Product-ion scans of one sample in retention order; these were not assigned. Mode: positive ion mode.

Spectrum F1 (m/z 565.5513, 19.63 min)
281.2928[0.17];282.2788[1.00];283.2802[0.13];299.3048[0.14];300.3126[0.05];309.3253[0.16];310.3106[0.87];311.3153[0.22];327.3373[0.10];328.3369[0.04]

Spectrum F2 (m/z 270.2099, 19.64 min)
95.0701[0.06];98.0615[0.17];103.1149[0.06];126.0929[0.14];133.1093[0.07];139.0744[0.07];140.1080[0.15];148.1108[0.06];167.1183[0.13];168.0997[0.48];194.2064[0.05];207.1491[0.20];208.1495[0.07];212.1199[0.08];224.1340[0.06];225.1593[1.00];225.2148[0.05];226.1573[0.15]

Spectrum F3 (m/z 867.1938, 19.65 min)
103.0770[0.07];145.0922[0.06];147.1053[0.06];153.0927[0.06];175.1340[0.06];195.0984[0.06];210.0858[0.05];377.2322[0.05];385.1719[0.09];554.0078[1.00];555.0016[0.15];556.0110[0.08];559.5258[0.22];569.3221[0.05];642.0588[0.07];686.0834[0.07];850.1873[0.10];865.4560[0.06]

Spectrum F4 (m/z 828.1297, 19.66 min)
135.1161[0.48];137.0576[0.38];173.0968[0.39];181.0846[0.66];197.0791[0.69];199.0924[0.45];258.8155[0.39];295.1537[0.62];334.2555[0.45];447.1872[0.39];456.1884[0.39];554.0184[0.39];555.0127[0.98];556.0083[0.50];559.5178[1.00];789.6224[0.42];825.3589[0.66];825.7119[0.57]

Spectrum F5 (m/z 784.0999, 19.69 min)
140.0706[0.39];141.0498[0.72];156.0794[0.35];169.0806[0.39];184.0327[0.32];196.0659[0.32];212.1317[0.33];217.1063[0.53];229.1027[0.61];286.1581[1.00];355.1399[0.32];363.1813[0.36];390.9442[0.31];407.2452[0.46];554.0016[0.48];560.5252[0.53];587.5516[0.35];591.5231[0.34]

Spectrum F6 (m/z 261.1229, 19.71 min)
98.0232[1.00];110.0774[0.55];120.0848[0.64];161.0971[0.68];167.0729[0.86];172.1117[0.61];182.0943[0.62];183.0889[0.52];211.0978[0.45];218.1033[0.48];221.0323[0.47];222.1125[0.47];227.1257[0.45];241.1107[0.51]

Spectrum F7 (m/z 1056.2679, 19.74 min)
167.0557[0.19];221.0845[0.18];225.0409[0.23];239.0940[0.78];241.0954[0.16];281.0510[0.18];299.0624[0.64];300.0589[0.17];355.0699[1.00];356.0739[0.24];357.0638[0.24];359.0225[0.31];360.0327[0.18];361.0283[0.17];415.0349[0.32];429.0893[0.55];431.0891[0.18];503.1079[0.18]

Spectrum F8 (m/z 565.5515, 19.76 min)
281.2939[0.11];282.2790[1.00];283.2827[0.21];299.3045[0.13];300.3078[0.04];309.3274[0.14];310.3102[1.00];311.3145[0.18];327.3374[0.10];328.3382[0.06];565.5570[0.05]

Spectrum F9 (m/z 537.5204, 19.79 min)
254.2467[0.04];281.2956[0.15];282.2786[1.00];283.2818[0.18];299.3053[0.16]

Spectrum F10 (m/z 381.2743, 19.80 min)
96.0889[0.10];112.0765[0.11];126.1161[0.11];180.1012[0.16];209.1376[0.10];233.1256[0.12];234.1135[0.23];251.0431[0.12];253.1426[0.12];264.1354[0.11];279.1672[0.13];291.1701[0.80];292.1725[0.10];322.1098[0.10];322.2099[0.14];336.2263[1.00];337.2355[0.23];343.2275[0.11]

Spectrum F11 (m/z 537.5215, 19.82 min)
254.2456[0.05];281.2936[0.15];282.2784[1.00];283.2821[0.18];299.3042[0.17]

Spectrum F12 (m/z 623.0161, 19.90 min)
245.9347[0.07];274.9315[0.08];287.9438[0.07];291.9408[0.07];329.9500[0.08];331.9521[0.10];353.9515[0.07];393.9693[0.21];413.9758[0.18];415.9753[0.12];455.9868[0.21];475.9980[0.23];477.9877[0.36];494.0030[0.07];540.0057[1.00];558.0142[0.33];559.0157[0.08];602.0215[0.08]

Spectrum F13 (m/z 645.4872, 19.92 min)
99.0407[0.06];109.0987[0.05];123.0810[0.08];132.9699[0.05];151.1068[0.06];176.9791[0.05];233.1136[0.05];237.1049[0.08];317.1250[0.05];346.9461[0.06];361.2660[0.05];469.3627[0.05];541.2382[0.06];587.5500[1.00];588.5501[0.21];589.5436[0.13];643.5943[0.05];643.7731[0.05]

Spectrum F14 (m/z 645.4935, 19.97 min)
123.0415[0.09];133.0852[0.05];157.0855[0.06];206.8889[0.07];237.1079[0.05];255.1142[0.05];259.0065[0.05];285.1309[0.05];337.0775[0.06];343.2163[0.09];381.1935[0.05];395.2683[0.05];411.1088[0.06];465.3267[0.06];517.3892[0.08];587.5471[1.00];588.5551[0.36];589.5541[0.08]

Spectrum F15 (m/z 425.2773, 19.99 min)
123.1117[0.22];131.0939[0.22];153.0103[0.23];172.1325[0.23];174.0577[0.28];179.0659[0.23];183.0570[0.26];197.0850[0.25];197.1135[0.22];270.1777[0.24];297.1227[0.23];298.1663[1.00];315.1195[0.23];333.1382[0.24];364.2118[0.23];382.2318[0.75];423.1298[0.23];423.1917[0.26]

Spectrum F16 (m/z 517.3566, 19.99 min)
117.0257[0.19];135.0748[0.20];170.1028[0.24];176.0593[0.24];211.0950[0.24];235.1342[0.18];236.9539[0.21];283.0432[0.19];297.1306[0.21];305.2069[0.28];315.1860[0.22];343.2159[0.54];403.2679[0.21];405.1898[0.20];413.2973[0.18];427.2071[0.18];472.4076[0.22];515.3568[1.00]

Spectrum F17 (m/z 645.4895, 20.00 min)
131.0068[0.04];151.0355[0.05];301.1732[0.04];330.9789[0.04];587.5474[1.00];588.5510[0.25];589.5567[0.05];614.2748[0.04];643.5764[0.04]

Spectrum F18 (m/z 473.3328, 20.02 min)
123.0439[0.29];125.0588[0.30];131.0063[0.27];141.0938[0.27];184.8887[0.30];187.0317[0.34];196.8629[0.27];203.0291[0.30];207.0810[0.28];218.0499[0.25];239.0537[0.30];285.1001[0.28];292.0589[0.31];348.3004[0.32];391.3113[0.26];427.2453[0.29];432.2006[0.26];471.3242[1.00]

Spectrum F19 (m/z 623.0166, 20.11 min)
164.9971[0.11];216.9216[0.59];226.9139[0.12];226.9492[0.70];269.9296[0.13];282.2711[0.11];289.9453[0.13];290.9285[0.11];290.9588[0.12];331.9532[0.22];353.9549[0.22];393.9766[0.24];455.9832[0.17];475.9969[0.22];477.9876[0.40];540.0090[1.00];541.0075[0.15];558.0287[0.17]

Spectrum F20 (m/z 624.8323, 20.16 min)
158.9635[0.10];216.9220[0.14];226.9517[0.24];393.9734[0.04];477.9890[0.06];540.0024[0.11];559.5145[0.04];622.0289[1.00];623.0356[0.17]

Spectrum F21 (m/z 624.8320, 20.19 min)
158.9634[0.11];216.9232[0.16];218.9174[0.06];226.9516[0.29];477.9894[0.06];540.0137[0.08];558.0145[0.07];622.0275[1.00];623.0312[0.18]

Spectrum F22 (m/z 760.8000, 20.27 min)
158.9635[0.14];216.9221[0.30];218.9196[0.13];226.9517[1.00];352.8962[0.22];354.8980[0.05];420.8832[0.08];422.8841[0.07];430.9135[0.06]

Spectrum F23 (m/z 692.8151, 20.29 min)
131.0055[0.05];158.9657[0.17];215.0132[0.04];216.9242[0.62];218.9186[0.18];226.9508[1.00];284.9075[0.05];294.9411[0.08];352.9024[0.16];354.8918[0.07];362.9319[0.12];420.8763[0.05];430.9120[0.05];559.5179[0.15];587.5499[0.05];644.4634[0.04]

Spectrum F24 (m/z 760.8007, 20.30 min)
158.9656[0.23];200.9522[0.09];216.9226[0.34];218.9170[0.09];226.9512[1.00];251.0261[0.05];284.9076[0.07];352.8971[0.27];354.8871[0.12];362.9240[0.18];420.8782[0.17];422.8740[0.05];423.1449[0.05];430.9142[0.08];488.8728[0.06];559.5211[0.07];673.4903[0.04];756.4930[0.05]

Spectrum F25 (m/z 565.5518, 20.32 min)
158.9671[0.07];226.9510[0.19];281.2933[0.19];282.2793[1.00];283.2832[0.15];299.3024[0.17];300.3081[0.04];309.3242[0.17];310.3096[0.88];311.3134[0.23];327.3363[0.18];328.3388[0.05]

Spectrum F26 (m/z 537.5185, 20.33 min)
254.2477[0.09];281.2939[0.13];282.2798[1.00];283.2821[0.20];299.3044[0.15];300.3112[0.04]

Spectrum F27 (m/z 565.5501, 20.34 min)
158.9636[0.07];226.9521[0.14];281.2947[0.13];282.2782[0.93];283.2822[0.19];299.3049[0.13];309.3253[0.16];310.3094[1.00];311.3134[0.17];327.3361[0.19];328.3352[0.04]

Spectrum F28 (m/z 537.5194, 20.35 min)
254.2539[0.04];281.2953[0.11];282.2795[1.00];283.2794[0.28];299.3038[0.14]

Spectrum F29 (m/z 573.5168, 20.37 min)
131.0070[0.96];158.9611[1.00];167.0014[0.59];175.0273[0.91];181.1098[0.61];210.8810[0.53];211.9990[0.54];215.0029[0.53];226.9555[0.73];239.0341[0.53];241.0117[0.64];296.1427[0.74];298.9720[0.91];311.0963[0.70];437.0029[0.64];507.2806[0.69];515.3723[0.99];571.5010[0.73]

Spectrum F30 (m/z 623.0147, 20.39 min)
216.9212[0.15];226.9515[0.12];274.9261[0.07];291.9369[0.07];331.9518[0.13];351.9527[0.10];393.9671[0.28];395.9709[0.07];413.9707[0.10];415.9712[0.20];416.9741[0.08];455.9908[0.17];457.9853[0.07];475.9967[0.15];477.9890[0.45];540.0057[1.00];541.0159[0.26];558.0168[0.23]

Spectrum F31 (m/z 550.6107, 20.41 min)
140.0666[0.15];158.9678[0.16];196.0359[0.10];219.0206[0.11];219.0977[0.10];267.2739[0.24];268.2608[0.30];282.2781[0.96];283.2795[0.39];295.1433[0.12];295.3091[0.12];296.2933[1.00];297.2978[0.30];298.3451[0.12];299.2974[0.21];305.1333[0.15];311.3105[0.10];313.3215[0.13]

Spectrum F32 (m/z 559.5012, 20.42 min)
108.0469[0.36];109.0987[0.68];140.0693[1.00];144.9618[0.40];145.0975[0.32];158.9651[0.57];198.0927[0.35];209.0781[0.43];226.9524[0.78];240.1766[0.39];270.9618[0.38];288.9209[0.83];341.1492[0.35];342.2285[0.37];396.2596[0.36];511.4079[0.32];512.2466[0.39];543.0287[0.35]

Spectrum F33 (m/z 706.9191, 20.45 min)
184.1675[0.17];201.1248[0.16];212.1639[0.60];213.1671[0.09];215.1386[0.08];219.1327[0.20];341.2029[1.00];342.2079[0.13];351.1977[0.10];355.2316[0.11];426.2872[0.11];454.2894[0.68];455.2992[0.17];482.2891[0.14];497.2683[0.09];567.3770[0.39];592.3510[0.11];695.4318[0.08]

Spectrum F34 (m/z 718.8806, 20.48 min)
184.1666[0.44];212.1683[0.65];341.2065[0.40];546.3041[0.40];548.8027[0.55];549.3072[0.33];602.8395[1.00];603.3521[0.71];604.8142[0.33];616.8393[0.42];652.3808[0.62];652.8812[0.39];666.3866[0.83];666.8831[0.73];667.3788[0.32];709.9026[0.64];710.3910[0.86];710.8975[0.65]

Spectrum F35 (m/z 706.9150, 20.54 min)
184.1696[0.30];212.1611[0.22];219.1320[0.51];315.1688[0.14];341.2070[1.00];342.2063[0.18];355.2496[0.13];410.2377[0.11];426.3025[0.13];454.2828[0.40];515.2886[0.11];567.3764[0.33];568.3799[0.17];592.3417[0.10];602.0186[0.10];610.3632[0.19];622.0272[0.11];644.0062[0.31]

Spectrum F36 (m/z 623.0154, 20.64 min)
125.9918[0.07];289.9408[0.07];290.9272[0.06];291.9377[0.06];331.9545[0.14];333.9483[0.07];351.9568[0.11];353.9577[0.07];373.9661[0.06];393.9714[0.28];413.9773[0.17];415.9719[0.18];455.9870[0.21];475.9935[0.26];477.9875[0.40];540.0059[1.00];541.0071[0.13];558.0174[0.40]

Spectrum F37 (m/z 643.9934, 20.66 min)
244.0879[0.43];297.3653[0.48];365.0219[0.47];382.1972[0.46];394.9492[0.57];409.2622[0.53];426.7464[1.00];455.1346[0.46];455.3738[0.45];463.1555[0.51];464.2569[0.44];471.8054[0.48];540.0059[0.76];559.9642[0.46];583.7653[0.54];594.2574[0.49];602.0429[0.43];621.7710[0.49]

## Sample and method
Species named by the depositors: Colostethus panamansis
Instrument: maXis
Extract: ethyl acetate
Medium: R2A broth
Setting: dorsal skin
Dataset: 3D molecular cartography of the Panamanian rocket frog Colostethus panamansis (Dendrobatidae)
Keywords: Colostethus panamansis, 3D molecular cartography, skin-associated bacteria
